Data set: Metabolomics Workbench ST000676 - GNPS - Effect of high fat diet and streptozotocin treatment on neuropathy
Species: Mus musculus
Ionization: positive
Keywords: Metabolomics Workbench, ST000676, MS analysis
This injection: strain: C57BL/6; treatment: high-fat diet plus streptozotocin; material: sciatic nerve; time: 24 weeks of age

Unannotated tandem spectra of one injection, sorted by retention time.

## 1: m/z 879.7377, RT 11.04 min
Large, above 50% of base peak: 577.5169, 578.5208, 579.5295, 580.5343, 605.5463, 606.5504
Small, below 15%: 597.4847, 604.5383, 862.7743, 877.0027

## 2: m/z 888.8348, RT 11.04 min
Large, above 50% of base peak: 589.5535, 591.5698, 888.8268
Medium, 15-50%: 601.5186, 871.8057
Small, below 15%: 573.4887, 587.5423, 603.5310, 615.5713, 617.5844, 703.6573

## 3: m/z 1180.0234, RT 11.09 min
Large, above 50% of base peak: 1180.0317
Medium, 15-50%: 880.7457
Small, below 15%: 599.5034, 600.5002, 601.5186, 602.5105, 602.5382, 603.5466, 604.5419, 625.5290, 794.6734, 858.7575, 879.7516, 881.7358, 881.7608, 881.7934, 882.7615, 905.7909, 906.7524, 906.7852, 1162.9786, 1163.0277

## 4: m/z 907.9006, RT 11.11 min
Large, above 50% of base peak: 605.5504, 606.5538, 608.5684
Medium, 15-50%: 607.5652
Small, below 15%: 577.5187, 578.5211, 580.5385, 603.5334, 625.5159, 633.5809, 634.5861, 890.8248

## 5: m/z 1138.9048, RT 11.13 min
Large, above 50% of base peak: 1138.9100
Medium, 15-50%: 502.2896, 752.5539
Small, below 15%: 459.2509

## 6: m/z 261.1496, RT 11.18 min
Large, above 50% of base peak: 98.9784, 201.0647
Medium, 15-50%: 139.9945, 141.0067, 159.9871
Small, below 15%: 88.1135, 160.0371

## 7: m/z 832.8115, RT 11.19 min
Large, above 50% of base peak: 535.5441, 832.8123
Medium, 15-50%: 559.5435
Small, below 15%: 533.5325, 561.5623, 587.5775, 815.7716

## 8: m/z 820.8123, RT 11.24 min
Large, above 50% of base peak: 820.8006
Medium, 15-50%: 521.5281, 547.4739, 547.5430, 549.4877, 549.5601
Small, below 15%: 184.0691, 237.2267, 263.2388, 521.4513, 523.4686, 535.5524, 561.5629, 575.5017, 575.5703, 577.5110, 603.5287, 635.5822, 761.6238, 762.6013, 803.8025, 803.8633

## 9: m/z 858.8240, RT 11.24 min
Large, above 50% of base peak: 561.5590, 858.8192
Medium, 15-50%: 184.0731, 559.5438
Small, below 15%: 261.2192, 535.5336, 557.5345, 561.4908, 563.5797, 573.4871, 585.5434, 585.5701, 587.5641, 587.5865, 599.4963, 717.6663, 841.7936, 855.9402

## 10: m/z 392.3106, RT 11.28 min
Large, above 50% of base peak: 149.0226
Medium, 15-50%: 150.0257
Small, below 15%: 71.0869, 113.1316, 167.0335, 168.0363, 262.1541, 279.1584, 280.1598

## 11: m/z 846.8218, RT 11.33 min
Large, above 50% of base peak: 549.4858, 573.4864, 575.5013, 661.6108
Medium, 15-50%: 184.0719, 547.4709, 549.5593, 573.5570, 601.5179, 788.6143, 829.7369
Small, below 15%: 185.0775, 263.2387, 547.5415, 551.5019, 575.5703, 577.5434, 844.0644

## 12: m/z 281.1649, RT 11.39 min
Large, above 50% of base peak: 149.0231, 150.0266, 151.0281
Medium, 15-50%: 207.0918, 281.1645
Small, below 15%: 121.0294, 122.0323, 123.0351, 205.0880, 206.0912

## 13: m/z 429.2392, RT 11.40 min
Large, above 50% of base peak: 429.2397
Medium, 15-50%: 383.3325
Small, below 15%: 88.1137, 102.1275, 157.1038, 165.0899, 175.1132, 177.0910, 179.1112, 205.1258, 369.1222, 370.2022, 411.3637

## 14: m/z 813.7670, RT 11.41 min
Large, above 50% of base peak: 184.0727, 813.7589
Medium, 15-50%: 795.6864
Small, below 15%: 207.9972, 628.5374, 633.6442, 659.5939, 811.0859

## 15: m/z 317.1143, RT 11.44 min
Large, above 50% of base peak: 317.1110
Small, below 15%: 81.0682, 88.1155, 203.0961, 236.2369, 256.9645, 264.2440, 275.1795, 281.2592, 282.2193, 282.2406, 300.2598

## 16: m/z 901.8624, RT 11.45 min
Large, above 50% of base peak: 601.5180, 602.5219, 604.5366
Medium, 15-50%: 603.5321, 884.7816
Small, below 15%: 184.0726, 600.5071, 619.6011, 866.7690, 898.9196

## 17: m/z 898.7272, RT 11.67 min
Large, above 50% of base peak: 599.5024, 601.5178
Medium, 15-50%: 881.7549
Small, below 15%: 184.0738, 577.5186, 603.5331, 713.6468, 863.7496

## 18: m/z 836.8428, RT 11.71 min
Large, above 50% of base peak: 563.5751, 836.8372
Medium, 15-50%: 777.5936
Small, below 15%: 535.5405, 537.4885, 563.5027, 577.5183, 651.5147, 651.5405, 653.6015

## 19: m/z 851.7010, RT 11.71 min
Large, above 50% of base peak: 578.5219
Medium, 15-50%: 551.5022, 552.5065, 577.5182
Small, below 15%: 580.5339

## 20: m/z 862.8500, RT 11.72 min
Large, above 50% of base peak: 862.8554
Medium, 15-50%: 563.5751, 589.5897
Small, below 15%: 533.5258, 561.5602, 563.5025, 565.5113, 575.4988, 577.5161, 589.5162, 591.5357, 591.6031, 603.5326, 677.6368, 689.6393, 845.8411, 860.0886

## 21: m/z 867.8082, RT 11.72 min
Large, above 50% of base peak: 867.8119
Small, below 15%: 579.5272, 580.5347, 682.5859, 684.6000, 782.5635, 808.5835

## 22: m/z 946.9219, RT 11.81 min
Large, above 50% of base peak: 647.6318
Medium, 15-50%: 673.6479
Small, below 15%: 88.1122, 577.5182, 601.5256, 603.5309, 619.5997, 645.6182, 649.6479, 675.6616, 929.8884

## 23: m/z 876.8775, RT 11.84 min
Large, above 50% of base peak: 577.5171, 603.5328
Small, below 15%: 575.5008, 576.5027, 578.5216, 579.5290, 602.5220, 605.5469, 691.6511, 859.7691

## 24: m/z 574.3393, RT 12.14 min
Large, above 50% of base peak: 279.1587
Medium, 15-50%: 149.0227, 205.0853
Small, below 15%: 296.1854, 574.3379
